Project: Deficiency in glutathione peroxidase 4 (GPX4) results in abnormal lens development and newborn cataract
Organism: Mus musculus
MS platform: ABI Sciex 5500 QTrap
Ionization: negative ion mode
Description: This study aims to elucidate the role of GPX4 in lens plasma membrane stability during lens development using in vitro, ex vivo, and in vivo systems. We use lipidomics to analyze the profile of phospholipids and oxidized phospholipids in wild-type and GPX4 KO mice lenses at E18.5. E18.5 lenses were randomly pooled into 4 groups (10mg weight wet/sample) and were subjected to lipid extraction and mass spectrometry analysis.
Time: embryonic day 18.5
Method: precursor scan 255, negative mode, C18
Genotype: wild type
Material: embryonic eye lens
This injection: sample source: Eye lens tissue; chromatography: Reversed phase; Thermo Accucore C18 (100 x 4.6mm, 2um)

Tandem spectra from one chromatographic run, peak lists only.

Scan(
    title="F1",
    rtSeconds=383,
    peaks=[(667.68, 100), (358.88, 22), (491.12, 9), (443.00, 8), (510.79, 8), (480.22, 7), (322.91, 6), (639.00, 6), (334.90, 5), (420.57, 4)]
)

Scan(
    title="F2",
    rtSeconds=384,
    peaks=[(667.69, 100), (358.93, 24), (480.18, 14), (425.30, 5), (465.20, 5), (378.00, 4), (313.15, 4), (398.33, 4), (334.83, 2), (320.50, 2)]
)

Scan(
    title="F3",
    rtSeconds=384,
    peaks=[(667.74, 100), (359.00, 16), (400.45, 14), (376.12, 13), (540.77, 12), (321.57, 9), (491.75, 8), (464.50, 7), (418.79, 6), (531.50, 6)]
)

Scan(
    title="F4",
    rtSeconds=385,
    peaks=[(667.71, 100), (470.93, 12), (618.00, 9), (314.75, 9), (502.25, 8), (302.70, 7), (553.43, 7), (576.25, 4), (541.22, 4), (428.33, 3)]
)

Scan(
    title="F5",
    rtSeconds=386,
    peaks=[(667.68, 100), (787.00, 9), (354.75, 7), (377.31, 6), (451.60, 6), (339.91, 5), (320.38, 5), (358.85, 4), (401.00, 4), (302.00, 3)]
)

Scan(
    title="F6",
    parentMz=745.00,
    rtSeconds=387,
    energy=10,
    peaks=[(744.87, 100), (620.91, 38), (500.98, 36), (417.00, 30), (520.91, 30), (724.85, 30), (396.99, 29), (684.85, 28), (517.01, 27), (322.97, 26)]
)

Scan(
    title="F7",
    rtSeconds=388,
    peaks=[(667.73, 100), (358.92, 6), (324.12, 3), (556.13, 3), (339.00, 2)]
)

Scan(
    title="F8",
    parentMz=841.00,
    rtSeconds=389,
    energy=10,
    peaks=[(172.09, 100), (255.23, 43), (667.40, 32), (596.93, 18), (820.86, 17), (376.90, 12), (536.93, 11), (532.89, 11), (840.87, 11), (636.86, 10)]
)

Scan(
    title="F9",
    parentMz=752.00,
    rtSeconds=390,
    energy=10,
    peaks=[(751.89, 100), (752.28, 68), (278.25, 63), (688.11, 63), (298.23, 55), (489.88, 55), (507.97, 55), (337.99, 50), (391.99, 48), (541.89, 47)]
)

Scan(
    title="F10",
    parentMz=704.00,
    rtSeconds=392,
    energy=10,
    peaks=[(297.23, 100), (704.28, 38), (703.86, 19), (479.91, 17), (478.08, 14), (683.92, 14), (543.92, 11), (519.95, 11), (623.89, 10), (411.97, 9)]
)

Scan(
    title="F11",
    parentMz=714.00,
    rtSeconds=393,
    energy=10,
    peaks=[(524.13, 100), (714.07, 66), (383.11, 61), (713.85, 56), (593.94, 52), (282.29, 38), (533.94, 34), (384.07, 32), (479.00, 32), (335.02, 28)]
)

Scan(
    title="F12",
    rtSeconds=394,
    peaks=[(667.79, 100)]
)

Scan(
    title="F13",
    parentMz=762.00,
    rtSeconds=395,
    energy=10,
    peaks=[(563.53, 100), (762.29, 77), (526.21, 62), (561.55, 62), (493.85, 59), (702.02, 45), (743.86, 45), (584.01, 43), (761.85, 43), (511.89, 39)]
)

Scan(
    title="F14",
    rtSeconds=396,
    peaks=[(667.55, 100), (313.17, 2)]
)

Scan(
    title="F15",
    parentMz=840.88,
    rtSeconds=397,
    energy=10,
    peaks=[(172.10, 100), (255.23, 52), (667.41, 51), (312.25, 26), (840.89, 23), (156.05, 22), (667.90, 8), (173.10, 7), (636.81, 7), (446.92, 6)]
)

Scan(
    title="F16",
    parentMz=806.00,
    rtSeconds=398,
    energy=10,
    peaks=[(441.95, 100), (805.89, 89), (785.75, 87), (705.93, 76), (523.97, 73), (453.05, 69), (561.90, 69), (806.26, 58), (726.33, 53), (640.03, 49)]
)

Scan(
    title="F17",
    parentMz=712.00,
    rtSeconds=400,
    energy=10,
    peaks=[(711.86, 100), (712.24, 46), (611.89, 31), (671.87, 28), (527.87, 27), (487.94, 26), (691.87, 25), (382.12, 24), (651.92, 23), (303.24, 22)]
)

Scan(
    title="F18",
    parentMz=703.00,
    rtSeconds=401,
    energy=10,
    peaks=[(702.85, 100), (703.29, 63), (430.92, 45), (478.92, 45), (662.90, 44), (312.31, 40), (458.96, 40), (474.89, 40), (682.87, 39), (432.93, 38)]
)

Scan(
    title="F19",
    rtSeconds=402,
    peaks=[(667.33, 100)]
)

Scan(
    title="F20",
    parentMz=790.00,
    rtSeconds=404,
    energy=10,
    peaks=[(789.84, 100), (545.92, 57), (730.06, 47), (312.22, 43), (405.24, 41), (405.43, 41), (663.85, 37), (705.89, 37), (709.92, 37), (338.98, 36)]
)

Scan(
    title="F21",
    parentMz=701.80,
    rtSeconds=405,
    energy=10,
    peaks=[(445.19, 100), (446.26, 17), (255.27, 16), (470.83, 14), (701.91, 12), (312.25, 7), (445.80, 6), (681.96, 6), (446.87, 5), (330.05, 5)]
)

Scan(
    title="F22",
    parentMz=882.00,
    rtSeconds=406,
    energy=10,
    peaks=[(255.34, 100), (214.06, 66), (881.90, 55), (682.00, 53), (464.80, 47), (504.02, 47), (549.95, 47), (882.34, 47), (437.99, 45), (299.06, 40)]
)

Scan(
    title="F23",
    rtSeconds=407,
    peaks=[(667.35, 100), (400.27, 9), (511.62, 8), (327.75, 4), (693.73, 4), (314.00, 3), (340.64, 3), (368.00, 3), (446.71, 3), (531.70, 3)]
)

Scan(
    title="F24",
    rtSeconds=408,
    peaks=[(667.73, 100), (359.00, 16), (479.75, 13), (446.07, 11), (614.00, 10), (325.36, 9), (474.00, 9), (508.93, 8), (585.33, 8), (536.00, 8)]
)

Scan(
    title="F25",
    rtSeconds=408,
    peaks=[(358.95, 100), (324.90, 51), (667.35, 42), (367.35, 34), (400.71, 32), (342.55, 27), (334.69, 24), (465.40, 23), (525.67, 22), (386.92, 19)]
)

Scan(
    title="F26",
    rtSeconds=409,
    peaks=[(668.09, 100), (400.16, 97), (359.25, 59), (457.86, 54), (477.50, 54), (332.14, 52), (323.35, 41), (313.20, 38), (499.93, 30), (300.33, 25)]
)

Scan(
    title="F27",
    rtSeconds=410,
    peaks=[(358.16, 100), (456.86, 73), (447.36, 44), (313.71, 35), (369.00, 33), (420.43, 33), (325.18, 30), (630.50, 24), (471.70, 23), (398.86, 21)]
)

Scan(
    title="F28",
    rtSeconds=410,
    peaks=[(401.29, 100), (499.43, 59), (428.80, 56), (416.00, 51), (371.11, 41), (456.55, 41), (326.00, 31), (342.27, 31), (574.00, 31), (375.88, 24)]
)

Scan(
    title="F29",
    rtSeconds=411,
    peaks=[(324.55, 100), (313.15, 84), (358.79, 77), (438.73, 65), (499.40, 40), (402.60, 39), (756.00, 37), (446.86, 32), (371.25, 28), (573.50, 26)]
)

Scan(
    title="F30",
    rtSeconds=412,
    peaks=[(313.75, 100), (400.00, 95), (457.62, 77), (566.69, 77), (301.35, 65), (562.25, 60), (358.86, 52), (404.00, 52), (325.08, 45), (383.73, 45)]
)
